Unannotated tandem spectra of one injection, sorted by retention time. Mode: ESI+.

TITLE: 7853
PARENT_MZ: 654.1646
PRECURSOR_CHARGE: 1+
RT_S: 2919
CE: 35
# Mass	I(rel)
271.0574	0.80
272.1031	1.00
273.0689	0.68
274.1340	0.34
405.0705	0.02
406.1846	0.02
434.0067	0.04
435.1382	0.06
436.1938	0.05
476.1351	0.03
478.1393	0.04
503.9764	0.03
519.3062	0.08
520.1257	0.22
521.1273	0.40
522.1186	0.98
565.9731	0.02
567.2527	0.05
568.1907	0.11
636.0045	0.03
END

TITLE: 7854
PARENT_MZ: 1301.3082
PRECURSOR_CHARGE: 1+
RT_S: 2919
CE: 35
# Mass	I(rel)
771.2230	0.42
813.6019	0.36
1090.7898	1.00
END

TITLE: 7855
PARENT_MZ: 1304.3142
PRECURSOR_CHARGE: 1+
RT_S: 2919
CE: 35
# Mass	I(rel)
1279.4683	1.00
END

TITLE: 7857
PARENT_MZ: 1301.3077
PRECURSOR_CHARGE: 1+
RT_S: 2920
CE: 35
# Mass	I(rel)
965.2499	0.49
1092.3770	0.77
1243.0444	1.00
END

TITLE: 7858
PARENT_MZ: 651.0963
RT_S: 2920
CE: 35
# Mass	I(rel)
271.0731	1.00
433.0965	0.05
475.1407	0.03
519.0881	0.59
565.0853	0.05
END

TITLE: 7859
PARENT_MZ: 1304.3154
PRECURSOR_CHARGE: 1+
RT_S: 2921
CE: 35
# Mass	I(rel)
1127.3993	0.76
1259.8561	1.00
1285.3896	0.92
END

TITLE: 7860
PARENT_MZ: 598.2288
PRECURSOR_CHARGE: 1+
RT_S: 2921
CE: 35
# Mass	I(rel)
352.2759	0.14
435.1066	0.21
452.9127	0.43
527.1234	0.10
543.4531	0.10
552.4285	0.08
553.1699	0.11
570.8778	0.16
572.4302	0.20
581.5622	1.00
END

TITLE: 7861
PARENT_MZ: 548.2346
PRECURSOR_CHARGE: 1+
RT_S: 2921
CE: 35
# Mass	I(rel)
160.8354	0.23
176.8943	0.35
206.9303	0.44
235.2836	0.25
272.0933	0.25
306.2238	0.22
341.1423	0.34
345.1954	0.40
366.3461	0.51
368.2239	0.23
372.0866	0.61
373.3712	0.29
384.3973	0.23
385.3453	0.50
386.3011	0.45
449.0182	0.35
482.8058	0.27
485.4708	0.55
486.1885	0.68
520.3619	0.51
530.1966	1.00
531.7422	0.28
END

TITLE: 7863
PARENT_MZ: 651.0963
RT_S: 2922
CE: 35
# Mass	I(rel)
271.0147	1.00
433.1045	0.05
475.1014	0.03
519.0623	0.56
565.0362	0.06
END

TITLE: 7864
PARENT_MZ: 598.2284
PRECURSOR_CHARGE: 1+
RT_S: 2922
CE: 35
# Mass	I(rel)
252.2191	0.08
253.0824	0.18
270.3035	0.05
271.0242	0.04
273.0568	0.03
338.4091	0.03
409.5013	0.02
412.4449	0.04
416.0467	0.05
417.3951	0.27
434.2452	0.47
435.2920	1.00
447.3713	0.02
452.4922	0.05
453.2942	0.17
455.0294	0.04
456.1226	0.15
480.2359	0.03
527.4442	0.03
537.3002	0.05
555.3587	0.19
581.2617	0.14
END

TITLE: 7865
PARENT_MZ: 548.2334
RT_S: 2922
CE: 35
# Mass	I(rel)
191.1135	0.33
253.1891	0.55
287.3243	0.26
309.0937	0.31
341.1792	0.21
344.9656	0.16
356.2532	0.43
365.2317	0.28
365.8570	0.21
367.4274	0.14
384.1555	0.38
386.1727	0.16
407.1937	0.21
416.2813	0.23
437.5239	0.44
440.1318	0.29
449.2244	0.17
455.2861	0.31
474.4088	0.16
485.2671	1.00
530.4364	0.76
531.3060	0.81
END

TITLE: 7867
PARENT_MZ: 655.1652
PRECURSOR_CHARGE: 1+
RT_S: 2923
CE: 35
# Mass	I(rel)
271.0043	0.70
272.0635	0.77
273.1219	0.94
274.1483	0.28
275.1407	0.21
406.2420	0.03
435.1978	0.09
436.0504	0.05
436.9914	0.06
476.0244	0.02
476.9771	0.04
479.2640	0.04
520.0499	0.05
521.1429	0.39
522.1505	0.42
523.1397	1.00
533.3323	0.03
567.0476	0.03
568.0568	0.02
569.0702	0.11
610.3553	0.04
637.3045	0.07
END

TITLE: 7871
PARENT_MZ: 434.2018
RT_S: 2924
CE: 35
# Mass	I(rel)
253.2068	0.10
271.1975	0.98
272.2730	1.00
314.2892	0.38
390.7997	0.31
398.1490	0.31
416.2307	0.20
420.1096	0.79
END

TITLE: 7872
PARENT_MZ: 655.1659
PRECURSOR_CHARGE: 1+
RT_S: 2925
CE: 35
# Mass	I(rel)
271.0290	0.69
272.0635	0.92
273.0488	0.94
274.1324	0.47
275.1540	0.20
385.3498	0.03
403.6760	0.03
435.0670	0.05
436.2571	0.07
437.1219	0.03
479.0497	0.07
504.8263	0.05
520.0469	0.06
521.1241	0.42
522.2288	0.49
523.1480	1.00
567.3519	0.04
569.1374	0.12
595.5438	0.02
597.4315	0.04
611.1843	0.05
637.1198	0.06
END

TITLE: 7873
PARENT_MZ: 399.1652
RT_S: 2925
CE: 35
# Mass	I(rel)
127.0647	0.35
147.0289	0.56
148.8844	0.20
173.2133	0.62
201.1335	0.25
213.0346	0.78
231.1289	0.74
237.1415	0.62
241.2410	0.78
259.1768	0.73
289.0774	0.54
295.0960	0.32
305.1639	0.31
313.3660	0.38
337.2366	0.28
344.1845	0.18
356.7550	0.19
357.4033	0.34
363.2152	0.44
381.2101	1.00
382.9694	0.24
385.3853	0.18
END

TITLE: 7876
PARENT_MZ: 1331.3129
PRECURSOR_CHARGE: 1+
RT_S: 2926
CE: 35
# Mass	I(rel)
556.5078	0.39
1077.7231	1.00
1287.8438	0.76
END

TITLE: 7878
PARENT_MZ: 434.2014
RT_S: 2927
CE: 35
# Mass	I(rel)
215.0629	0.07
239.2610	0.08
271.3150	0.35
272.1613	1.00
315.3878	0.10
342.0886	0.14
378.3972	0.07
392.2083	0.12
416.4993	0.33
420.4124	0.15
END

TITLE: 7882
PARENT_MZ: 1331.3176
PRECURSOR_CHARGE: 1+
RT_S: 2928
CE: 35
# Mass	I(rel)
710.4445	1.00
786.5874	0.27
END

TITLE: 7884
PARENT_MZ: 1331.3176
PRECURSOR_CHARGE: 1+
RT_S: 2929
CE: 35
# Mass	I(rel)
653.1732	0.57
1170.0355	0.57
1199.3557	0.37
1314.1234	1.00
END

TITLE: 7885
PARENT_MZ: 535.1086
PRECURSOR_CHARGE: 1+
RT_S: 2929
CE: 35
# Mass	I(rel)
270.8658	0.15
287.1971	1.00
339.0555	0.11
355.0724	0.04
371.1265	0.05
401.4621	0.05
432.6884	0.05
449.2142	0.08
473.2429	0.05
505.4912	0.14
517.2891	0.02
END

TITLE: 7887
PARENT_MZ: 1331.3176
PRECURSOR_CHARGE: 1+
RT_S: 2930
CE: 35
# Mass	I(rel)
1106.3969	1.00
END

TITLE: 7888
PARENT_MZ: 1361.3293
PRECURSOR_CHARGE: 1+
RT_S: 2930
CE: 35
# Mass	I(rel)
789.4973	0.43
1075.0562	1.00
1112.5627	0.89
END

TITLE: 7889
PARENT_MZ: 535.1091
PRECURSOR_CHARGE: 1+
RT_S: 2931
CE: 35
# Mass	I(rel)
235.1739	0.12
267.8983	0.27
287.0638	1.00
296.2442	0.44
328.3394	0.36
342.2018	0.17
343.1803	0.40
372.1844	0.23
401.3441	0.32
403.4082	0.11
411.2123	0.11
439.5087	0.33
449.3890	0.25
474.6731	0.47
505.3406	0.23
507.1279	0.23
516.2932	0.53
517.1537	0.66
END

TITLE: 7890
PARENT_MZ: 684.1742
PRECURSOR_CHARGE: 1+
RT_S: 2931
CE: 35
# Mass	I(rel)
286.0805	0.10
287.0942	0.10
288.1437	0.06
289.1334	0.04
301.1303	0.92
302.0590	1.00
303.1263	0.80
304.2111	0.30
464.0578	0.04
465.1220	0.06
466.1832	0.03
507.2542	0.05
508.2121	0.03
533.1642	0.03
534.1917	0.03
549.0346	0.09
550.1180	0.27
551.1790	0.63
552.1824	0.49
597.0620	0.12
598.0668	0.10
666.0341	0.03
END

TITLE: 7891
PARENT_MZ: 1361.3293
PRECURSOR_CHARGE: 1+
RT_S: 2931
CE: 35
# Mass	I(rel)
1317.7091	1.00
END

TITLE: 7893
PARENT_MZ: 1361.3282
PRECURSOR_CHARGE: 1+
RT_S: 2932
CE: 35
# Mass	I(rel)
709.8911	1.00
1075.2654	0.36
END

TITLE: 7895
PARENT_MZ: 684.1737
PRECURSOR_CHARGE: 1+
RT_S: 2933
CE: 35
# Mass	I(rel)
258.0244	0.03
259.1586	0.03
286.0930	0.07
287.0642	0.09
288.1503	0.06
301.1025	0.75
302.1129	1.00
303.1463	0.61
304.1284	0.38
464.1647	0.03
465.2295	0.05
466.0782	0.05
507.1961	0.03
508.1365	0.04
549.2277	0.08
550.1706	0.19
551.0981	0.31
552.1663	0.71
597.1990	0.05
598.1780	0.11
640.1932	0.03
666.2609	0.03
END

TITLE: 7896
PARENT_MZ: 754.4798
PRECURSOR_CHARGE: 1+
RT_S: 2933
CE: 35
# Mass	I(rel)
265.1624	0.03
309.0102	0.03
397.2133	0.02
441.1119	0.03
484.9998	0.02
529.0508	0.02
649.1522	0.02
693.2702	0.03
737.1928	1.00
END

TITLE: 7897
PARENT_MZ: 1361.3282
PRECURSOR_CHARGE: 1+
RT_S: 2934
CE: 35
# Mass	I(rel)
1200.3605	1.00
1344.5786	0.87
END

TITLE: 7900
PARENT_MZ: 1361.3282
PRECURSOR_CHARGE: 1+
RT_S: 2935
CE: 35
# Mass	I(rel)
683.3362	1.00
1074.4674	0.36
1161.6033	0.25
1263.6929	0.44
1266.4900	0.45
1317.6377	0.18
END

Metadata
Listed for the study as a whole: Petroselinum crispum, blank sample
Mass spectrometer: LTQ-FT (Thermo Fisher Scientific)
Sample: organism: Petroselinum crispum; tissue: shoot; cultivar: Paramount
Title: LC-MS analysis of parsley
